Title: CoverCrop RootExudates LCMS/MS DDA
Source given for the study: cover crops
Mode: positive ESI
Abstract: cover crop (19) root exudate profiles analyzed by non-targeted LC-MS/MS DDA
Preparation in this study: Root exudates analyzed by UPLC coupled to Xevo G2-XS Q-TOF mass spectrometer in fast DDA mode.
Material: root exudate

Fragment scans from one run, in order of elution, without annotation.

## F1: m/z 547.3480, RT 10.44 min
121.068(17)
198.076(17)
239.147(12)
249.146(12)
265.182(35)
295.197(13)
320.103(32)
361.280(14)
373.153(19)
417.214(12)
461.356(19)
489.350(26)
493.455(12)
506.291(100)

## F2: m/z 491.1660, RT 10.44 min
120.050(57)
149.131(63)
220.930(56)
254.965(41)
260.208(42)
318.218(66)
392.200(48)
409.130(70)
409.148(50)
409.197(43)
428.378(41)
431.317(65)
473.311(100)
473.364(63)

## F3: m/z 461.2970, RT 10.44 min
115.059(35)
128.114(18)
136.127(39)
280.136(18)
310.166(24)
366.225(29)
379.209(24)
379.237(18)
395.181(30)
421.323(29)
443.297(30)
443.314(23)
453.812(19)
461.302(100)

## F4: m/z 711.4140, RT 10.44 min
101.110(53)
204.161(53)
325.108(47)
369.177(45)
442.298(45)
467.345(55)
490.284(45)
539.368(53)
584.291(100)
612.931(45)
651.350(90)
652.373(94)
672.886(48)
702.411(63)

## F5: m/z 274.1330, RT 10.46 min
133.000(30)
164.107(20)
175.110(21)
176.071(26)
196.110(20)
203.123(23)
217.087(20)
218.014(26)
233.111(20)
245.122(20)
258.125(22)
259.140(100)
260.140(77)
260.161(37)

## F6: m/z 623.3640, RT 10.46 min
89.068(15)
258.111(29)
335.163(26)
339.226(38)
347.180(17)
401.228(15)
433.256(17)
475.103(16)
482.171(25)
553.371(21)
559.393(17)
578.278(15)
602.849(15)
623.362(100)

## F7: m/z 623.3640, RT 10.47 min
118.091(49)
243.128(64)
254.157(100)
292.235(47)
323.158(49)
337.156(68)
365.265(47)
410.950(44)
429.338(47)
436.213(81)
460.242(61)
488.056(53)
496.271(66)
496.342(61)

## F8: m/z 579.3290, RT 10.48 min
210.092(20)
257.215(20)
301.084(100)
345.229(20)
365.277(28)
387.276(20)
490.429(26)
491.343(24)
495.507(19)
520.406(43)
521.383(20)
539.334(20)
543.301(22)
547.266(23)

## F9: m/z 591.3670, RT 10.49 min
133.082(38)
147.002(100)
193.118(36)
297.167(70)
314.157(52)
314.671(45)
321.204(54)
347.265(36)
441.374(49)
447.317(42)
509.117(41)
531.303(39)
532.374(39)
533.274(51)

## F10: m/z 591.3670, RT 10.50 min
139.071(47)
163.080(81)
205.125(48)
251.137(100)
332.088(57)
360.209(52)
401.265(47)
503.339(60)
504.395(64)
511.214(90)
513.425(53)
516.310(52)
531.326(74)
548.299(48)

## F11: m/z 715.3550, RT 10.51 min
101.118(100)
105.084(62)
117.960(62)
251.093(54)
283.147(85)
354.184(92)
380.300(60)
394.968(56)
430.312(54)
521.203(79)
538.305(56)
541.324(58)
644.818(54)
677.446(65)

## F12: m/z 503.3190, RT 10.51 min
109.066(19)
149.022(19)
233.089(17)
265.172(16)
273.126(17)
332.162(23)
379.112(20)
381.172(32)
388.177(21)
399.233(19)
408.232(26)
422.186(20)
472.383(20)
485.334(100)

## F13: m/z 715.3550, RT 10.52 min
89.058(6)
101.057(5)
133.084(4)
157.049(6)
376.334(7)
377.322(5)
418.280(6)
425.205(11)
489.699(8)
587.313(4)
633.968(11)
672.288(7)
675.409(4)
715.361(100)

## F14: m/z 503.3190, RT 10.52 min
125.099(30)
158.997(27)
194.095(40)
217.121(39)
256.265(34)
304.156(30)
377.345(100)
385.179(27)
442.388(46)
448.322(29)
469.366(44)
485.323(85)
486.275(27)
494.563(31)

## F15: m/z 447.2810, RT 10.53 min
137.130(7)
156.010(6)
162.092(14)
188.071(6)
225.159(7)
254.216(11)
273.185(6)
300.938(5)
302.123(10)
313.219(7)
387.283(8)
387.300(7)
429.308(6)
447.282(100)

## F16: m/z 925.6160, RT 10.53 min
228.080(7)
395.183(8)
458.324(10)
494.388(9)
589.222(9)
639.431(8)
656.800(8)
785.337(11)
813.306(9)
826.428(8)
844.010(8)
849.528(9)
876.452(8)
925.614(100)

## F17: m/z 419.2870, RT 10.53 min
89.067(18)
133.060(12)
157.102(14)
203.185(19)
233.091(27)
271.034(12)
321.155(27)
331.296(37)
336.211(25)
359.269(16)
374.318(16)
379.206(13)
401.299(100)
401.321(15)

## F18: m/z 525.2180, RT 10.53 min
99.124(41)
133.086(48)
186.162(35)
219.179(30)
295.972(100)
301.049(44)
378.321(64)
401.262(61)
433.129(31)
444.258(40)
445.296(43)
489.313(31)
489.397(82)
506.943(30)

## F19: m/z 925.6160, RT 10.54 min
427.283(6)
651.238(5)
706.346(9)
758.235(7)
781.195(5)
844.980(6)
860.565(6)
878.990(5)
885.491(6)
886.273(7)
886.812(6)
900.787(6)
905.047(18)
925.609(100)

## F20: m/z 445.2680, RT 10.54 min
100.117(38)
143.083(40)
167.113(53)
187.044(53)
191.140(35)
239.100(36)
261.248(39)
340.159(46)
374.248(34)
385.273(46)
404.213(39)
405.224(100)
405.235(47)
405.295(92)

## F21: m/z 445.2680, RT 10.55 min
96.094(24)
111.040(25)
111.050(42)
163.147(24)
229.144(100)
339.224(27)
346.242(51)
362.158(47)
363.047(27)
363.342(33)
403.794(26)
427.302(29)
427.330(33)
430.121(27)

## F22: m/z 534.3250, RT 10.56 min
111.049(79)
188.114(29)
264.244(41)
324.141(38)
329.084(27)
336.231(39)
350.200(37)
354.284(61)
453.356(35)
454.182(32)
471.304(47)
472.413(57)
482.802(46)
534.321(100)

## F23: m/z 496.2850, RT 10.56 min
131.069(72)
133.093(79)
162.127(74)
165.090(72)
244.212(58)
265.233(63)
307.057(88)
324.038(100)
383.058(67)
414.184(65)
414.313(58)
421.304(70)
455.237(94)
457.243(81)

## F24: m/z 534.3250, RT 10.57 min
264.170(68)
292.202(56)
317.216(65)
338.140(53)
354.653(56)
371.302(100)
403.318(50)
409.358(60)
447.306(49)
461.377(72)
489.315(57)
491.428(75)
494.268(58)
517.401(100)

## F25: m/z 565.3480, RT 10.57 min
237.071(59)
246.234(45)
347.223(47)
351.259(59)
374.158(52)
379.318(44)
409.199(55)
441.797(100)
441.813(65)
451.208(45)
468.368(53)
512.919(51)
519.349(63)
525.295(57)

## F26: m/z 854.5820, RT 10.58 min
271.046(13)
273.145(10)
443.169(13)
531.979(12)
581.230(11)
640.424(7)
695.708(12)
712.376(10)
719.348(6)
730.317(7)
736.364(16)
792.888(7)
836.186(7)
854.587(100)

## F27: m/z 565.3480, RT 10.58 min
88.045(55)
168.078(49)
305.211(55)
338.200(57)
351.290(83)
365.675(58)
368.660(81)
412.241(70)
440.959(75)
442.794(63)
442.818(100)
466.376(53)
471.294(55)
529.384(65)

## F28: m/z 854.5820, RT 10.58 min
133.088(6)
253.128(6)
492.235(6)
509.321(5)
588.364(6)
683.012(6)
734.508(5)
761.885(13)
762.391(6)
793.372(6)
836.492(7)
837.203(8)
845.393(6)
854.595(100)

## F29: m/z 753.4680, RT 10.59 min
230.118(3)
290.136(3)
327.219(3)
394.260(3)
409.230(3)
446.367(3)
453.216(3)
458.235(3)
468.288(3)
524.186(3)
568.159(3)
622.885(3)
713.205(3)
753.479(100)

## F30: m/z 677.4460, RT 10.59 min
242.089(7)
280.136(9)
324.141(10)
341.202(12)
363.184(9)
400.856(10)
409.243(7)
482.263(8)
508.291(7)
529.314(8)
544.089(14)
549.185(33)
596.160(9)
677.449(100)

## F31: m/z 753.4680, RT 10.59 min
305.245(5)
334.238(6)
456.727(11)
461.988(5)
503.186(6)
598.330(4)
607.263(4)
623.074(6)
637.288(5)
644.492(10)
649.404(5)
709.424(6)
712.394(7)
753.463(100)

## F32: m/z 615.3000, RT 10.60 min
69.963(100)
157.104(39)
185.083(49)
240.860(42)
370.232(43)
373.227(43)
394.694(45)
399.154(70)
409.743(52)
508.389(45)
516.363(88)
534.263(82)
555.368(48)
601.191(54)

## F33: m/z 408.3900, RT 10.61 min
141.089(12)
151.011(5)
151.155(3)
201.165(4)
220.149(3)
297.192(4)
322.233(3)
326.343(100)
327.348(22)
367.234(7)
368.175(5)

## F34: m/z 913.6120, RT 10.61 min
444.314(3)
464.242(2)
608.804(3)
637.304(4)
706.014(2)
719.880(3)
812.477(2)
814.974(2)
832.340(2)
845.469(2)
858.544(3)
873.017(3)
904.908(2)
913.613(100)

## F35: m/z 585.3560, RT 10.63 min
119.086(28)
138.097(34)
143.118(48)
177.119(52)
233.179(24)
287.985(67)
323.020(28)
500.157(32)
505.324(41)
523.376(26)
539.256(43)
539.278(89)
540.264(100)
567.368(25)

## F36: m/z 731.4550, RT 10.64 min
101.067(33)
177.105(41)
250.148(41)
263.311(44)
361.181(97)
415.163(31)
454.230(35)
503.290(41)
603.188(32)
609.321(33)
610.161(46)
631.348(32)
645.205(33)
714.867(100)

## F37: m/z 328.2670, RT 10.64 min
69.069(20)
107.091(21)
127.910(24)
175.079(27)
185.048(20)
198.141(21)
203.078(26)
230.127(27)
231.067(30)
233.123(30)
233.130(45)
241.159(25)
242.194(23)
328.267(100)

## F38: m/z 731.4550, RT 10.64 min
89.059(6)
132.993(3)
302.227(3)
392.200(4)
466.270(4)
489.326(3)
490.056(3)
553.254(3)
591.543(4)
608.943(4)
609.051(7)
716.613(4)
722.303(4)
731.459(100)

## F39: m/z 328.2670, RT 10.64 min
107.048(12)
216.144(35)
218.889(13)
227.093(15)
228.877(11)
241.108(13)
246.149(11)
288.233(11)
301.054(13)
301.231(12)
310.251(16)
311.166(19)
311.250(11)
328.265(100)

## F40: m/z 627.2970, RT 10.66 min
123.121(100)
255.101(45)
256.286(45)
277.099(68)
281.125(47)
309.174(45)
364.287(47)
399.232(53)
409.278(62)
463.398(60)
465.256(53)
489.343(75)
505.233(47)
550.307(47)

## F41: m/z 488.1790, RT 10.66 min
148.931(84)
195.068(71)
246.922(44)
259.995(38)
276.082(44)
351.203(69)
365.151(43)
379.230(35)
389.200(44)
447.316(34)
470.182(46)
470.202(100)
471.204(35)
471.309(50)

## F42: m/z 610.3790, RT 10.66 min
214.154(100)
322.114(42)
343.224(46)
345.152(76)
368.274(80)
441.190(46)
473.366(47)
480.260(59)
524.143(47)
547.437(63)
556.411(44)
570.160(53)
588.867(66)
593.495(58)

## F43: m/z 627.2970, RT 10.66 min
179.109(84)
180.139(54)
233.029(71)
299.256(55)
309.132(50)
327.292(50)
351.080(77)
381.170(50)
407.968(70)
427.213(54)
523.145(55)
527.135(46)
570.280(95)
588.144(100)

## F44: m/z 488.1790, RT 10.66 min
137.135(20)
148.927(53)
148.939(29)
235.163(21)
246.927(25)
290.189(23)
326.289(28)
328.156(27)
385.256(20)
407.168(23)
417.203(24)
431.249(23)
452.081(21)
470.192(100)

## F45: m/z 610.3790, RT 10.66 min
117.099(89)
166.090(79)
237.166(57)
281.180(60)
399.687(74)
410.183(58)
424.245(58)
460.229(68)
467.298(100)
471.419(81)
480.426(64)
536.312(92)
569.278(74)
577.873(92)

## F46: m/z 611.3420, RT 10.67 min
163.071(21)
191.158(38)
262.965(27)
277.101(21)
313.125(22)
361.212(25)
414.902(28)
431.934(36)
474.351(22)
476.855(27)
516.135(23)
530.456(24)
571.850(31)
611.333(100)

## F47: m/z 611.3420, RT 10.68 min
194.115(7)
196.114(7)
197.087(8)
293.147(7)
299.058(7)
312.180(17)
363.237(14)
422.255(7)
481.123(8)
567.381(9)
577.384(17)
577.882(7)
582.186(7)
611.349(100)

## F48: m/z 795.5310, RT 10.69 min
242.173(53)
246.993(51)
351.188(44)
353.245(47)
441.286(53)
443.722(42)
449.236(45)
466.252(49)
493.248(82)
551.372(62)
733.445(44)
753.514(100)
777.340(71)
787.413(55)

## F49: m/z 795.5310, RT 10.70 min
296.153(5)
330.202(6)
415.297(5)
437.243(7)
456.924(5)
528.855(5)
561.210(8)
615.453(6)
620.407(7)
633.306(6)
665.312(5)
732.300(6)
748.929(22)
795.542(100)

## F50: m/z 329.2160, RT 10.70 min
78.986(32)
101.058(36)
111.045(55)
147.096(31)
163.113(66)
189.165(78)
288.192(46)
289.155(36)
289.167(39)
289.272(100)
289.293(68)
300.141(36)
301.085(37)
309.239(45)

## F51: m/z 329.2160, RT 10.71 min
105.034(49)
106.091(67)
129.054(51)
131.052(100)
189.134(45)
191.079(28)
202.089(49)
202.874(31)
205.066(29)
219.196(69)
288.234(43)
289.128(33)
289.153(48)
289.271(59)

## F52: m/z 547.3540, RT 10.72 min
157.101(25)
173.126(30)
222.095(21)
293.143(19)
313.120(26)
333.206(20)
378.236(19)
419.260(19)
459.351(23)
473.321(20)
481.686(29)
487.349(40)
496.341(20)
547.346(100)

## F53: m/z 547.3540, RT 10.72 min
123.083(16)
204.103(15)
224.900(20)
265.111(32)
330.148(15)
348.247(38)
363.248(15)
370.255(19)
379.239(15)
459.362(39)
506.235(15)
508.341(24)
531.188(17)
547.350(100)

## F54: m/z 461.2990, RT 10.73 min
89.013(50)
109.111(60)
137.061(65)
213.072(48)
239.074(47)
247.206(48)
279.155(47)
401.297(100)
403.312(60)
415.310(63)
420.320(58)
426.215(48)
443.346(62)
443.381(55)

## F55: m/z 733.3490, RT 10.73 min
131.085(17)
255.164(32)
287.271(21)
362.243(29)
375.239(24)
379.208(22)
430.293(22)
503.289(14)
571.372(78)
670.356(16)
693.381(15)
696.499(19)
725.842(21)
733.340(100)

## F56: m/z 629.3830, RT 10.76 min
121.100(49)
277.923(43)
295.234(100)
301.181(73)
402.938(43)
410.233(54)
467.050(89)
485.298(48)
546.972(46)
550.306(48)
569.359(62)
569.426(46)
590.206(70)
590.397(46)

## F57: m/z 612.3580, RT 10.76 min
252.020(11)
263.126(8)
280.245(14)
337.295(12)
443.250(9)
487.274(100)
487.303(15)
505.278(10)
531.257(14)
549.286(10)
565.964(11)
571.352(9)
572.294(57)
572.332(11)

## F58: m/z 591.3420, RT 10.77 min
95.088(59)
97.041(42)
178.033(41)
205.164(37)
282.841(48)
299.247(45)
361.668(37)
364.266(42)
394.093(37)
405.299(40)
409.782(75)
532.393(44)
535.320(36)
591.335(100)

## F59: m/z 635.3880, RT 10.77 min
267.129(80)
278.135(58)
320.310(86)
330.247(63)
351.186(100)
447.213(56)
470.184(56)
513.311(50)
519.240(78)
525.119(53)
562.354(95)
575.359(56)
590.906(53)
594.367(88)

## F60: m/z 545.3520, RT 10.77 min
250.150(50)
263.125(46)
305.225(42)
363.165(72)
377.210(40)
378.126(100)
388.113(57)
405.113(49)
415.278(56)
449.239(40)
459.351(40)
480.448(49)
526.858(40)
528.427(46)
